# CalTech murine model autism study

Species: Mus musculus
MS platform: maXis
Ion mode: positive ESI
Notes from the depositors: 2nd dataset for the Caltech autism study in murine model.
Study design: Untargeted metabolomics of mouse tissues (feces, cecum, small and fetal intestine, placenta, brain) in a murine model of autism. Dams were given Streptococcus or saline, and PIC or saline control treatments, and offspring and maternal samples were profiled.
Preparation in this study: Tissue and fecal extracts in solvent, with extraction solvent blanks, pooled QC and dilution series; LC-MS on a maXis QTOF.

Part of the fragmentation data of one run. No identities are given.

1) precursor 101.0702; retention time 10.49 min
98.006 = 12%
101.070 = 100%

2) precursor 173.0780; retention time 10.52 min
111.923 = 11%
115.966 = 9%
173.078 = 100%

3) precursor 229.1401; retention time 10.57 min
149.068 = 8%
171.090 = 5%
184.886 = 8%
187.102 = 8%
189.120 = 19%
229.141 = 100%

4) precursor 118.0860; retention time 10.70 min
117.959 = 11%
117.979 = 11%
118.086 = 100%

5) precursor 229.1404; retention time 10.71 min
149.077 = 8%
163.958 = 10%
173.092 = 9%
184.891 = 10%
186.979 = 5%
205.988 = 7%
229.143 = 100%

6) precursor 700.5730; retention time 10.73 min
124.998 = 3%
184.073 = 100%
185.076 = 2%
264.267 = 25%
282.277 = 7%
502.490 = 2%
520.513 = 4%
521.508 = 6%
682.565 = 9%
683.564 = 3%
700.568 = 2%

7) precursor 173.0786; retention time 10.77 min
103.048 = 11%
130.061 = 24%
143.062 = 7%
151.943 = 8%
155.972 = 6%
169.951 = 8%
173.078 = 100%

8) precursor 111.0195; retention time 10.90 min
88.003 = 92%
89.002 = 27%
97.009 = 100%
100.011 = 74%
106.015 = 73%
106.947 = 18%
107.015 = 25%
109.018 = 99%
109.077 = 14%

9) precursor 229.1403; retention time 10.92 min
90.055 = 7%
112.047 = 3%
148.063 = 7%
162.001 = 7%
163.970 = 5%
169.127 = 6%
181.975 = 6%
184.887 = 8%
186.974 = 6%
190.121 = 7%
204.966 = 4%
229.141 = 100%

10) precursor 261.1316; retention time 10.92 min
80.950 = 8%
90.978 = 11%
213.968 = 10%
220.809 = 11%
232.055 = 10%
243.074 = 7%
243.879 = 6%
261.131 = 100%

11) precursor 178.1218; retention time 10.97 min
81.025 = 11%
99.952 = 5%
119.048 = 14%
121.073 = 8%
155.938 = 4%
178.125 = 100%

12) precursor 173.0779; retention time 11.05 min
130.048 = 9%
130.063 = 25%
169.945 = 10%
173.078 = 100%

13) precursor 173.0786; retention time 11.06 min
113.032 = 6%
130.063 = 22%
134.084 = 5%
160.068 = 7%
173.078 = 100%

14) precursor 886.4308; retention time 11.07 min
123.120 = 17%
283.018 = 15%
328.793 = 15%
393.234 = 14%
468.155 = 18%
492.167 = 16%
502.146 = 14%
523.134 = 16%
564.192 = 18%
570.168 = 16%
597.392 = 15%
612.211 = 17%
625.516 = 22%
627.532 = 37%
628.547 = 24%
629.553 = 21%
854.509 = 23%
868.412 = 100%
869.259 = 18%
869.423 = 35%
882.502 = 17%
886.440 = 21%

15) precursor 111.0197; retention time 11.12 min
74.937 = 25%
88.002 = 39%
97.009 = 100%
100.015 = 48%
100.947 = 16%
104.882 = 9%
106.013 = 45%
107.013 = 24%
109.021 = 58%

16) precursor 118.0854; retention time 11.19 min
104.017 = 13%
118.085 = 100%

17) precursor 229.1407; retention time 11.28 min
99.042 = 6%
108.044 = 6%
119.977 = 5%
134.093 = 4%
145.952 = 10%
148.081 = 7%
171.065 = 9%
181.975 = 5%
184.882 = 7%
204.964 = 6%
210.887 = 3%
211.122 = 7%
229.141 = 100%

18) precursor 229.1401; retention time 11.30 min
82.946 = 32%
90.982 = 34%
149.076 = 46%
159.968 = 26%
162.990 = 24%
163.964 = 54%
172.084 = 32%
173.953 = 22%
184.888 = 100%
186.109 = 45%
186.976 = 36%
190.120 = 50%
200.972 = 42%

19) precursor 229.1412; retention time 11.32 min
117.979 = 7%
119.976 = 6%
128.962 = 6%
129.968 = 7%
141.003 = 11%
145.957 = 8%
148.086 = 3%
157.097 = 7%
163.965 = 6%
181.971 = 10%
184.872 = 6%
229.139 = 100%

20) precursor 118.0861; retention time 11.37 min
116.971 = 45%
117.971 = 14%
118.086 = 100%

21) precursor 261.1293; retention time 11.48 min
80.949 = 18%
116.966 = 5%
179.102 = 5%
184.893 = 5%
218.140 = 5%
220.001 = 8%
249.912 = 4%
261.129 = 100%

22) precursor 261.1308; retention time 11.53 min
80.949 = 5%
82.942 = 3%
90.980 = 9%
109.077 = 6%
159.996 = 5%
184.889 = 8%
189.003 = 4%
203.089 = 5%
208.886 = 6%
220.866 = 7%
220.999 = 3%
221.863 = 4%
227.058 = 4%
243.891 = 4%
259.111 = 6%
261.132 = 100%

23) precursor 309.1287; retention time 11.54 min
80.949 = 32%
95.969 = 13%
140.903 = 6%
168.037 = 12%
197.040 = 13%
214.073 = 10%
219.117 = 6%
233.120 = 11%
243.845 = 7%
251.148 = 7%
264.114 = 14%
270.985 = 5%
279.144 = 11%
307.164 = 8%
309.133 = 100%

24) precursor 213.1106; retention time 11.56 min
143.087 = 8%
146.069 = 10%
197.105 = 5%
213.111 = 100%

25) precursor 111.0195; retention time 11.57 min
78.998 = 16%
88.005 = 47%
97.010 = 100%
100.013 = 18%
105.892 = 12%
106.015 = 86%
106.109 = 9%
109.020 = 18%
111.020 = 15%

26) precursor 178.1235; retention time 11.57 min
119.048 = 22%
119.100 = 4%
119.969 = 9%
120.047 = 8%
137.063 = 10%
137.115 = 9%
138.051 = 8%
174.997 = 10%
178.125 = 100%

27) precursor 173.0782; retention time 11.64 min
130.060 = 12%
146.095 = 4%
173.078 = 100%

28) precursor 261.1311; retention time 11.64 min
150.915 = 11%
163.077 = 8%
174.993 = 6%
192.870 = 7%
203.098 = 10%
218.892 = 5%
221.193 = 4%
221.227 = 4%
258.108 = 7%
261.130 = 100%

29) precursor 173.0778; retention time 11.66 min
130.060 = 34%
173.077 = 100%

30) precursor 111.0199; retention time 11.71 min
88.002 = 53%
93.045 = 57%
97.007 = 100%
106.016 = 53%
109.023 = 51%

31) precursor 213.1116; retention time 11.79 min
129.049 = 9%
130.060 = 8%
130.090 = 11%
172.065 = 7%
213.111 = 100%

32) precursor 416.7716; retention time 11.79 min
80.947 = 100%
82.946 = 10%
120.002 = 12%
180.910 = 9%
184.889 = 8%
185.902 = 13%
190.893 = 15%
218.059 = 13%
233.066 = 15%
237.895 = 12%
242.838 = 10%
249.033 = 10%
253.217 = 10%
268.800 = 10%
278.824 = 16%
324.808 = 9%
355.243 = 14%
376.989 = 19%
378.278 = 10%
397.313 = 9%
399.150 = 9%
415.163 = 14%

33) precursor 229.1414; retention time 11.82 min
83.060 = 6%
142.992 = 7%
148.088 = 9%
163.000 = 7%
167.066 = 8%
184.888 = 9%
204.996 = 5%
211.127 = 7%
212.125 = 7%
229.140 = 100%

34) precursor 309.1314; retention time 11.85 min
80.947 = 16%
82.944 = 20%
87.975 = 10%
90.978 = 17%
138.905 = 9%
140.901 = 27%
169.052 = 15%
221.029 = 7%
224.072 = 10%
240.903 = 8%
244.819 = 8%
264.984 = 9%
269.874 = 9%
274.070 = 13%
274.088 = 11%
309.129 = 100%

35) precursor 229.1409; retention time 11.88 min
119.971 = 5%
131.010 = 8%
149.069 = 5%
162.902 = 8%
165.963 = 7%
166.962 = 9%
184.887 = 13%
186.980 = 9%
189.113 = 7%
190.101 = 7%
211.127 = 7%
213.112 = 10%
214.095 = 8%
229.140 = 100%

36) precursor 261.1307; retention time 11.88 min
215.101 = 4%
220.863 = 6%
223.133 = 5%
238.003 = 13%
261.131 = 100%

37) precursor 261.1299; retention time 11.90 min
125.076 = 10%
170.997 = 5%
175.101 = 7%
203.884 = 8%
205.051 = 4%
261.130 = 100%

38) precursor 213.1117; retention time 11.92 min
166.162 = 12%
173.092 = 8%
187.026 = 8%
213.113 = 100%

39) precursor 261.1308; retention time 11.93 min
95.082 = 6%
145.073 = 7%
161.109 = 5%
163.089 = 5%
184.893 = 10%
201.112 = 6%
216.067 = 5%
238.006 = 5%
261.131 = 100%

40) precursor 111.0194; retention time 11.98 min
79.996 = 13%
88.005 = 14%
97.009 = 19%
106.014 = 100%

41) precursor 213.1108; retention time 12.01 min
112.075 = 9%
138.073 = 10%
156.079 = 6%
168.108 = 9%
169.953 = 9%
170.180 = 10%
213.110 = 100%

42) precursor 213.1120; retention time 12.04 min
184.107 = 8%
213.110 = 100%

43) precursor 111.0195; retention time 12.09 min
78.001 = 24%
97.009 = 100%
106.017 = 20%
109.020 = 26%
109.072 = 19%

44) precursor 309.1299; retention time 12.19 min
80.948 = 21%
82.945 = 18%
118.972 = 8%
140.066 = 9%
142.029 = 11%
166.096 = 7%
184.893 = 8%
190.896 = 9%
244.047 = 8%
260.858 = 7%
274.089 = 7%
280.890 = 12%
307.142 = 9%
309.129 = 100%

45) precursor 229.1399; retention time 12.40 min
119.975 = 10%
141.980 = 6%
145.952 = 3%
159.965 = 4%
163.964 = 5%
168.038 = 4%
173.111 = 5%
181.978 = 4%
182.977 = 4%
186.983 = 18%
187.955 = 3%
188.892 = 3%
213.119 = 4%
229.140 = 100%

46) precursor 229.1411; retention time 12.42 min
90.973 = 7%
118.968 = 6%
119.973 = 19%
135.003 = 8%
142.991 = 5%
150.051 = 6%
163.972 = 8%
170.959 = 5%
186.981 = 5%
205.001 = 9%
229.141 = 100%

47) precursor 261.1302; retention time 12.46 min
80.947 = 6%
111.057 = 7%
180.868 = 7%
189.010 = 11%
189.105 = 8%
192.868 = 12%
199.146 = 10%
202.092 = 4%
210.894 = 12%
213.107 = 8%
220.867 = 12%
239.002 = 8%
240.874 = 7%
261.131 = 100%

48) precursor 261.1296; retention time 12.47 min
80.944 = 10%
133.976 = 7%
154.976 = 7%
164.081 = 6%
194.014 = 5%
201.114 = 5%
201.919 = 8%
203.172 = 6%
243.862 = 5%
261.132 = 100%

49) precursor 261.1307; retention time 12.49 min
80.946 = 7%
147.950 = 6%
165.137 = 8%
175.007 = 11%
214.982 = 5%
216.066 = 6%
217.163 = 6%
219.106 = 5%
221.880 = 5%
237.914 = 6%
237.968 = 6%
261.131 = 100%

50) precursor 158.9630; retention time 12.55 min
90.976 = 100%
91.981 = 5%
124.960 = 6%

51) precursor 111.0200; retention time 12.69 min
88.004 = 73%
89.122 = 48%
97.009 = 79%
98.008 = 100%
100.015 = 79%
101.006 = 39%
107.013 = 31%
109.019 = 84%

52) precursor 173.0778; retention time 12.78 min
90.977 = 4%
95.091 = 6%
101.070 = 8%
130.065 = 12%
133.974 = 3%
173.078 = 100%

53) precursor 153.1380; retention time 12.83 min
100.077 = 3%
110.069 = 3%
111.052 = 5%
122.095 = 5%
123.071 = 2%
135.919 = 4%
136.086 = 3%
153.136 = 100%

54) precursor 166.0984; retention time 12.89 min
83.058 = 10%
98.071 = 8%
107.056 = 6%
116.969 = 4%
121.051 = 10%
123.094 = 10%
124.037 = 9%
124.088 = 36%
126.096 = 9%
148.095 = 8%
149.031 = 14%
166.099 = 100%

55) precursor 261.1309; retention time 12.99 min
80.948 = 6%
177.089 = 9%
192.869 = 4%
194.012 = 13%
196.016 = 10%
238.005 = 4%
261.130 = 100%

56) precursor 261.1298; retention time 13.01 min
90.977 = 9%
92.979 = 8%
115.955 = 4%
118.973 = 6%
143.960 = 10%
145.069 = 7%
175.912 = 4%
218.166 = 5%
228.906 = 6%
261.130 = 100%

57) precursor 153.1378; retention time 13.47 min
125.083 = 2%
153.138 = 100%

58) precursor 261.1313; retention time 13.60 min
80.924 = 4%
80.946 = 2%
90.974 = 7%
116.972 = 3%
121.067 = 5%
124.087 = 4%
160.090 = 4%
170.997 = 3%
175.950 = 4%
194.004 = 4%
203.070 = 3%
215.003 = 3%
244.116 = 2%
245.066 = 4%
259.114 = 8%
261.132 = 100%

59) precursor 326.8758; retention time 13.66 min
90.976 = 100%
107.963 = 10%
140.056 = 9%
158.963 = 88%
186.201 = 11%
189.012 = 13%
190.057 = 13%
190.905 = 12%
198.858 = 7%
208.911 = 8%
216.890 = 7%
216.928 = 7%
219.887 = 7%
230.895 = 9%
233.912 = 22%
243.885 = 8%
261.893 = 12%
263.894 = 21%
279.900 = 38%
285.035 = 9%
286.903 = 7%
304.921 = 7%

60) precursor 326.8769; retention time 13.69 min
80.947 = 21%
90.977 = 100%
91.978 = 14%
158.963 = 61%
184.887 = 9%
190.897 = 7%
194.865 = 12%
210.888 = 8%
216.920 = 9%
220.868 = 8%
230.886 = 10%
232.869 = 12%
233.900 = 12%
235.898 = 9%
245.878 = 9%
256.823 = 15%
256.895 = 8%
258.886 = 23%
261.902 = 26%
262.893 = 14%
279.901 = 18%
286.991 = 12%

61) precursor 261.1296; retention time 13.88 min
91.985 = 12%
132.956 = 8%
158.958 = 10%
179.103 = 7%
189.103 = 9%
191.896 = 4%
203.114 = 6%
220.109 = 8%
220.182 = 8%
232.116 = 8%
259.115 = 11%
261.133 = 100%

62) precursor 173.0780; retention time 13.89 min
130.055 = 11%
131.060 = 5%
173.079 = 100%

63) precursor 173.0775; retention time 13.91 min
113.070 = 6%
130.060 = 9%
173.079 = 100%
